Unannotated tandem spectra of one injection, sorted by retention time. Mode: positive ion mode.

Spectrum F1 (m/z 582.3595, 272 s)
(89.066 : 375),(133.095 : 586),(144.086 : 318),(166.101 : 192),(177.124 : 380),(188.116 : 89),(221.153 : 123),(579.351 : 408),(579.853 : 281),(580.354 : 135),(580.855 : 51),(582.360 : 10000)

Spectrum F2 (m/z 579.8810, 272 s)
(87.050 : 578),(89.066 : 6426),(102.074 : 431),(124.088 : 378),(131.079 : 504),(133.095 : 10000),(134.098 : 704),(144.086 : 3962),(155.109 : 397),(166.101 : 2559),(175.108 : 430),(177.124 : 5679),(178.127 : 478),(188.115 : 1274),(210.130 : 463),(221.153 : 1732),(265.182 : 453),(567.336 : 352),(569.349 : 383)

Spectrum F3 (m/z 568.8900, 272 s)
(73.034 : 307),(80.060 : 499),(87.050 : 801),(89.066 : 6899),(90.069 : 311),(102.075 : 1216),(124.089 : 998),(131.079 : 576),(133.095 : 10000),(134.098 : 589),(144.087 : 1768),(146.103 : 425),(155.109 : 665),(166.100 : 970),(175.107 : 462),(177.124 : 5024),(178.127 : 340),(188.116 : 327),(221.153 : 1167),(265.181 : 303),(567.335 : 958)

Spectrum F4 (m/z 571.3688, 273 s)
(73.035 : 404),(80.060 : 463),(87.050 : 941),(89.066 : 8262),(90.070 : 550),(102.075 : 1260),(117.099 : 351),(124.089 : 1155),(131.080 : 533),(133.095 : 10000),(134.099 : 849),(144.087 : 2292),(146.103 : 476),(155.109 : 624),(166.101 : 1246),(175.107 : 343),(177.124 : 5591),(178.128 : 491),(188.115 : 542),(221.153 : 1459),(479.277 : 312),(569.352 : 334)

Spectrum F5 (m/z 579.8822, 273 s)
(73.034 : 808),(80.061 : 1025),(87.050 : 908),(89.066 : 6802),(102.075 : 2374),(103.046 : 303),(124.089 : 2318),(131.080 : 546),(133.095 : 10000),(134.099 : 512),(144.087 : 820),(146.104 : 803),(155.109 : 977),(166.101 : 450),(175.108 : 357),(177.124 : 3655),(221.153 : 576)

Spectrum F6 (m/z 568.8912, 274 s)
(73.034 : 496),(80.061 : 493),(87.051 : 1365),(89.066 : 7378),(102.075 : 1553),(103.046 : 988),(117.099 : 343),(124.090 : 1065),(131.080 : 413),(133.095 : 10000),(134.099 : 505),(144.087 : 1932),(146.103 : 730),(155.110 : 980),(166.101 : 739),(177.124 : 5249),(178.128 : 569),(180.114 : 355),(188.116 : 338),(221.154 : 1110),(391.219 : 327),(408.908 : 400),(479.278 : 409),(523.307 : 323),(567.339 : 1005)

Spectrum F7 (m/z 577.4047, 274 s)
(73.033 : 800),(80.060 : 1196),(87.051 : 1257),(89.066 : 7642),(102.075 : 2446),(103.047 : 808),(111.081 : 415),(113.067 : 340),(124.089 : 1851),(131.079 : 583),(133.095 : 10000),(144.087 : 1080),(146.104 : 645),(155.109 : 758),(166.101 : 759),(175.108 : 431),(177.124 : 3450),(188.114 : 379),(221.152 : 894),(575.357 : 374)

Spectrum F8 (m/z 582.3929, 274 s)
(73.034 : 1260),(80.061 : 1445),(87.051 : 1439),(89.066 : 8369),(90.069 : 426),(102.075 : 2942),(111.081 : 392),(124.089 : 2532),(131.079 : 568),(133.095 : 10000),(134.098 : 669),(146.104 : 1080),(155.110 : 895),(177.125 : 3252),(178.128 : 351),(221.154 : 468)

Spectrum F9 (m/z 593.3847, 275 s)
(87.051 : 346),(89.066 : 3315),(102.075 : 412),(124.090 : 462),(133.095 : 4751),(134.099 : 319),(144.087 : 1335),(166.101 : 682),(177.124 : 2496),(221.154 : 769),(343.189 : 10000),(344.192 : 2158),(345.197 : 339),(466.266 : 1002),(467.272 : 687),(591.357 : 1434)

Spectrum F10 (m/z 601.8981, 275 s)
(87.051 : 605),(89.066 : 5464),(102.075 : 839),(117.099 : 365),(124.089 : 715),(131.080 : 489),(133.095 : 10000),(134.098 : 660),(144.087 : 3569),(146.104 : 405),(155.110 : 512),(166.101 : 2148),(175.108 : 343),(177.124 : 5142),(178.128 : 477),(188.116 : 1180),(210.130 : 483),(221.153 : 1639),(240.119 : 510),(265.183 : 532)

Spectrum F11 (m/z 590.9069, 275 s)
(89.066 : 1752),(102.075 : 341),(124.089 : 341),(133.095 : 2808),(144.087 : 503),(177.124 : 1479),(221.154 : 413),(343.189 : 10000),(344.192 : 2104),(345.196 : 316),(466.266 : 925),(467.271 : 701)

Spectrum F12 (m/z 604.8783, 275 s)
(73.034 : 277),(80.061 : 325),(87.051 : 351),(89.066 : 2569),(90.070 : 172),(102.075 : 812),(117.099 : 151),(124.089 : 808),(131.079 : 267),(133.095 : 4890),(134.098 : 442),(144.087 : 537),(146.104 : 362),(155.109 : 567),(166.101 : 392),(175.108 : 220),(177.124 : 2036),(178.127 : 207),(188.115 : 206),(221.154 : 455),(240.121 : 158),(601.365 : 187),(601.870 : 410),(602.369 : 168),(604.878 : 10000)

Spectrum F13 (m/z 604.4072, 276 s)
(73.034 : 920),(80.061 : 1077),(87.051 : 1260),(89.066 : 7485),(90.070 : 411),(102.075 : 2749),(111.081 : 309),(117.099 : 420),(124.090 : 2292),(131.080 : 471),(133.095 : 10000),(134.099 : 616),(144.087 : 316),(146.104 : 1091),(155.110 : 1132),(175.109 : 386),(177.125 : 3740),(221.154 : 494),(601.370 : 387)

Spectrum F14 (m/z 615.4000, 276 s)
(80.061 : 359),(87.051 : 762),(89.066 : 6226),(102.075 : 974),(117.100 : 323),(124.090 : 991),(131.080 : 607),(133.095 : 10000),(134.099 : 679),(144.087 : 2600),(146.104 : 392),(155.110 : 744),(166.102 : 1472),(175.109 : 405),(177.125 : 5400),(178.128 : 507),(188.116 : 696),(221.154 : 1561),(265.183 : 350),(612.369 : 352),(613.379 : 368)

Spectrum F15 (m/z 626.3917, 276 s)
(89.066 : 449),(133.095 : 656),(134.099 : 58),(144.087 : 392),(166.102 : 258),(177.125 : 441),(188.117 : 117),(221.154 : 151),(343.189 : 58),(623.077 : 53),(623.382 : 428),(623.885 : 257),(624.385 : 126),(626.392 : 10000)

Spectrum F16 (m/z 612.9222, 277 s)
(80.061 : 426),(87.051 : 790),(89.066 : 6255),(90.070 : 301),(102.075 : 1076),(124.090 : 1005),(131.080 : 580),(133.095 : 10000),(134.099 : 568),(144.087 : 2236),(146.104 : 490),(155.110 : 773),(166.102 : 1181),(175.109 : 435),(177.125 : 5029),(178.128 : 348),(188.115 : 452),(221.154 : 1267),(265.183 : 391),(365.174 : 519),(611.367 : 1331)

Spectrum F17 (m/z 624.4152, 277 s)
(87.051 : 742),(89.066 : 6191),(102.075 : 569),(124.089 : 720),(131.080 : 560),(133.095 : 10000),(134.099 : 696),(144.087 : 3650),(155.110 : 546),(166.102 : 2280),(177.125 : 5854),(178.128 : 554),(188.116 : 1315),(210.131 : 592),(221.154 : 1960),(343.189 : 1177),(373.202 : 3650),(374.206 : 880),(464.250 : 1361),(465.258 : 2388),(466.263 : 990),(540.044 : 1069),(589.343 : 891),(622.073 : 8604)

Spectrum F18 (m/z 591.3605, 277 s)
(343.191 : 10000),(344.194 : 5259),(345.197 : 653),(466.267 : 1581),(467.274 : 1532),(468.279 : 484),(591.360 : 3147)

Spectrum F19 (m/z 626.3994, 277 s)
(73.034 : 279),(80.061 : 319),(87.051 : 396),(89.067 : 2773),(102.075 : 908),(117.100 : 165),(124.090 : 1002),(131.079 : 277),(133.096 : 4868),(134.099 : 314),(144.088 : 475),(146.104 : 526),(155.110 : 652),(166.102 : 286),(168.119 : 150),(175.109 : 235),(177.125 : 1941),(178.128 : 172),(180.115 : 149),(221.154 : 375),(343.190 : 407),(623.077 : 235),(623.385 : 456),(623.886 : 275),(624.386 : 154),(626.394 : 10000)

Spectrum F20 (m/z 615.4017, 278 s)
(80.061 : 336),(87.051 : 628),(89.067 : 4998),(90.070 : 439),(102.075 : 619),(124.089 : 815),(131.079 : 493),(133.096 : 7354),(134.100 : 436),(144.087 : 1636),(155.110 : 515),(166.102 : 975),(177.125 : 3809),(188.117 : 435),(202.099 : 699),(221.154 : 1021),(313.176 : 1052),(321.181 : 1168),(325.176 : 1146),(343.190 : 565),(365.174 : 10000),(366.177 : 2566),(367.182 : 497),(489.257 : 347),(490.266 : 2169),(491.268 : 548),(569.350 : 435),(591.357 : 304),(612.369 : 308),(613.343 : 5552)

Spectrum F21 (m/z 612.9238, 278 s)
(87.051 : 690),(89.066 : 3438),(102.075 : 733),(103.046 : 405),(124.090 : 779),(131.080 : 382),(133.095 : 5654),(134.099 : 463),(144.087 : 1214),(146.104 : 358),(155.110 : 374),(166.102 : 729),(177.125 : 2605),(202.098 : 682),(221.154 : 688),(313.174 : 664),(321.181 : 938),(325.176 : 1082),(343.190 : 2380),(344.193 : 391),(365.174 : 10000),(366.177 : 2271),(399.151 : 307),(489.256 : 303),(490.266 : 2174),(491.269 : 750),(506.231 : 389),(569.351 : 401),(591.361 : 787),(592.363 : 309),(611.368 : 671)

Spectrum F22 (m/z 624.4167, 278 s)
(73.034 : 815),(80.061 : 1028),(87.051 : 1151),(89.067 : 5981),(102.075 : 2384),(111.081 : 411),(117.100 : 347),(124.090 : 2214),(131.080 : 597),(133.096 : 10000),(134.099 : 471),(144.088 : 337),(146.104 : 1008),(155.111 : 1194),(175.109 : 378),(177.125 : 3596),(178.128 : 302),(180.114 : 381),(221.154 : 612),(343.190 : 1091),(344.194 : 317),(373.202 : 475),(540.044 : 497),(622.073 : 4851)

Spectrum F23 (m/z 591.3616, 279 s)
(343.191 : 10000),(344.194 : 5825),(345.197 : 699),(466.268 : 1617),(467.274 : 1449),(468.279 : 474),(591.361 : 2727)

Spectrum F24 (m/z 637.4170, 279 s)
(80.061 : 368),(87.051 : 848),(89.067 : 5811),(102.075 : 1160),(117.100 : 370),(124.090 : 952),(131.080 : 510),(133.096 : 10000),(134.099 : 725),(144.088 : 2654),(146.105 : 364),(155.111 : 637),(166.102 : 1592),(175.109 : 478),(177.125 : 5400),(178.129 : 434),(188.117 : 779),(221.154 : 1466),(265.184 : 449),(634.384 : 389)

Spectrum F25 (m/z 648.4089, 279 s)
(73.035 : 51),(80.061 : 63),(87.051 : 118),(89.067 : 882),(102.075 : 205),(124.090 : 233),(131.080 : 90),(133.096 : 1691),(134.099 : 136),(144.088 : 477),(146.104 : 127),(155.110 : 168),(166.102 : 278),(175.109 : 74),(177.125 : 850),(178.129 : 64),(188.117 : 156),(210.132 : 84),(221.154 : 230),(265.185 : 57),(645.401 : 431),(645.901 : 276),(646.401 : 115),(648.410 : 10000)

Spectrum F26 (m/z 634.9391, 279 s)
(80.061 : 504),(87.051 : 1021),(89.067 : 6406),(102.076 : 1136),(103.047 : 349),(113.068 : 324),(117.101 : 344),(124.090 : 1361),(131.080 : 594),(133.096 : 10000),(134.100 : 640),(144.088 : 1840),(146.106 : 539),(155.111 : 750),(166.102 : 1237),(175.109 : 416),(177.125 : 5156),(178.129 : 421),(188.116 : 681),(199.140 : 364),(221.155 : 1365),(265.183 : 365),(343.189 : 331),(633.384 : 1092)

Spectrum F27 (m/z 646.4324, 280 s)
(73.035 : 538),(80.061 : 772),(87.051 : 1075),(89.067 : 5562),(102.076 : 2007),(111.081 : 328),(117.100 : 411),(124.090 : 2052),(131.080 : 633),(133.096 : 10000),(134.100 : 556),(144.087 : 773),(146.104 : 1002),(155.111 : 1375),(166.103 : 578),(175.109 : 496),(177.125 : 4041),(178.128 : 356),(221.155 : 872)

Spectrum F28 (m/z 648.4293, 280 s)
(73.033 : 803),(80.060 : 1121),(87.050 : 1180),(89.065 : 6855),(90.069 : 352),(102.074 : 2340),(111.080 : 397),(117.098 : 432),(124.088 : 2242),(131.078 : 662),(133.094 : 10000),(134.097 : 625),(144.085 : 497),(146.102 : 1073),(155.108 : 1096),(166.100 : 339),(175.106 : 387),(177.122 : 3718),(178.126 : 350),(221.151 : 665)

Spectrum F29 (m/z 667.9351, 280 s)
(87.050 : 634),(89.065 : 5259),(102.074 : 445),(124.088 : 613),(131.079 : 492),(133.094 : 10000),(134.097 : 706),(144.085 : 3965),(155.109 : 557),(166.100 : 3030),(175.107 : 493),(177.123 : 5815),(178.126 : 528),(188.114 : 1544),(210.128 : 834),(221.152 : 1870),(232.143 : 434),(265.180 : 607),(309.210 : 331),(523.303 : 340),(657.406 : 424)

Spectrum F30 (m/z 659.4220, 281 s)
(80.060 : 341),(87.050 : 897),(89.065 : 6909),(90.069 : 320),(102.074 : 860),(117.098 : 445),(124.088 : 959),(131.078 : 544),(133.094 : 10000),(134.097 : 752),(144.085 : 2712),(146.103 : 501),(155.108 : 799),(166.100 : 1597),(175.106 : 479),(177.122 : 5532),(178.126 : 405),(188.115 : 653),(210.129 : 336),(221.152 : 1525),(265.179 : 413),(655.891 : 324),(656.391 : 507),(657.404 : 445)

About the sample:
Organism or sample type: Homo sapiens
Instrument: maXis
Material: feces (swab extract)
Extract: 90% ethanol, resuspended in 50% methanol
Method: C18 RP-UHPLC, positive ESI, Bruker maXis Impact HD
Study: feeding study
Tags: human, fecal, swab wash test
